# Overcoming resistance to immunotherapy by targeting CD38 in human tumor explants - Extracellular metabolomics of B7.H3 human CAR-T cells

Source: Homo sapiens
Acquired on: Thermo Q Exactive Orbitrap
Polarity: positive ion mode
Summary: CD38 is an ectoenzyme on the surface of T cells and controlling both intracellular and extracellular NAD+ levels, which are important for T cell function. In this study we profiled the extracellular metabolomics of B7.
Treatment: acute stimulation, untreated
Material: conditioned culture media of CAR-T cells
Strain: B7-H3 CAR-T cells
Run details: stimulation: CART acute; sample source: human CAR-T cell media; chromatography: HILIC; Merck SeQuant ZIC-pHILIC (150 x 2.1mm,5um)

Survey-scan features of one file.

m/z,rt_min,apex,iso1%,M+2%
951.268,8.31,1.2e6,-,-
204.009,8.31,1.0e6,-,-
457.149,8.31,6.3e5,-,-
109.101,8.31,5.2e5,-,-
331.099,8.31,4.8e5,-,-
238.071,8.33,3.3e6,12,-
167.053,8.33,1.6e6,-,-
330.059,8.33,1.6e6,20,-
950.600,8.33,1.2e6,-,-
154.044,8.33,7.0e5,-,-
114.066,8.35,3.1e6,-,-
242.066,8.35,1.6e6,13,-
226.071,8.35,1.3e6,-,-
950.488,8.35,9.6e5,-,-
855.941,8.35,6.8e5,-,-
255.134,8.35,4.6e5,-,-
158.056,8.35,4.3e5,-,-
856.141,8.35,4.1e5,-,-
382.064,8.37,4.8e5,-,-
230.127,8.39,8.2e5,-,-
286.064,8.39,7.2e5,-,-
304.087,8.41,3.4e6,6,-
309.042,8.41,3.2e6,8,-
287.060,8.41,2.7e6,-,-
440.157,8.41,1.5e6,27,-
373.151,8.41,1.2e6,-,-
303.090,8.41,9.6e5,-,-
308.046,8.41,7.3e5,-,-
499.108,8.41,6.9e5,-,-
231.117,8.41,6.9e5,-,-
394.137,8.41,6.1e5,-,-
387.019,8.41,5.1e5,-,-
390.178,8.41,4.7e5,-,-
395.133,8.42,1.9e6,17,-
391.183,8.42,1.8e6,18,-
279.119,8.42,1.2e6,-,-
440.218,8.42,1.2e6,-,-
225.048,8.42,1.1e6,-,-
166.098,8.42,8.5e5,-,-
251.039,8.42,6.6e5,-,-
408.061,8.42,6.1e5,-,-
251.112,8.42,5.8e5,-,-
494.152,8.42,5.4e5,-,-
169.061,8.46,7.3e5,-,-
218.114,8.46,5.2e5,-,-
218.077,8.46,5.0e5,-,-
199.083,8.46,4.1e5,-,-
259.140,8.48,3.9e6,-,-
185.056,8.48,3.7e6,8,-
256.093,8.48,3.1e6,12,-
276.144,8.48,2.1e6,18,-
167.045,8.48,1.6e6,-,-
137.035,8.48,1.3e6,-,-
258.110,8.48,1.3e6,-,-
212.103,8.48,8.4e5,-,-
247.058,8.48,7.4e5,-,-
402.079,8.48,7.3e5,-,-
213.087,8.48,5.5e5,-,-
196.061,8.48,5.0e5,-,-
385.136,8.48,4.3e5,-,-
175.085,8.48,4.1e5,-,-
296.098,8.50,7.7e5,-,-
130.098,8.50,6.3e5,-,-
252.108,8.50,5.4e5,-,-
160.061,8.52,1.9e6,-,-
260.070,8.52,1.7e6,-,-
127.050,8.52,1.4e6,-,-
327.109,8.52,7.4e5,-,-
360.086,8.52,4.3e5,-,-
336.068,8.54,2.6e6,15,-
250.092,8.54,2.2e6,11,-
129.066,8.54,2.0e6,-,-
172.061,8.54,1.9e6,-,-
222.097,8.54,1.8e6,-,-
344.135,8.54,1.5e6,15,-
349.091,8.54,1.1e6,-,-
333.093,8.54,9.4e5,-,-
326.089,8.54,8.5e5,-,-
293.098,8.54,7.1e5,-,-
291.119,8.54,6.6e5,-,-
181.061,8.54,5.0e5,-,-
209.003,8.54,4.8e5,-,-
260.144,8.54,4.7e5,-,-
177.088,8.54,4.4e5,-,-
211.019,8.54,4.3e5,-,-
194.111,8.54,4.2e5,-,-
333.060,8.54,4.2e5,-,-
303.049,8.54,4.2e5,-,-
114.092,8.56,3.8e6,-,-
178.071,8.56,3.1e6,-,-
262.129,8.56,2.8e6,11,-
275.087,8.56,2.8e6,11,-
189.087,8.56,2.6e6,-,-
143.045,8.56,2.4e6,-,-
325.052,8.56,1.8e6,-,-
405.190,8.56,1.7e6,14,-
298.094,8.56,1.4e6,-,-
287.135,8.56,1.3e6,-,-
184.108,8.56,1.2e6,-,-
199.072,8.56,1.2e6,-,-
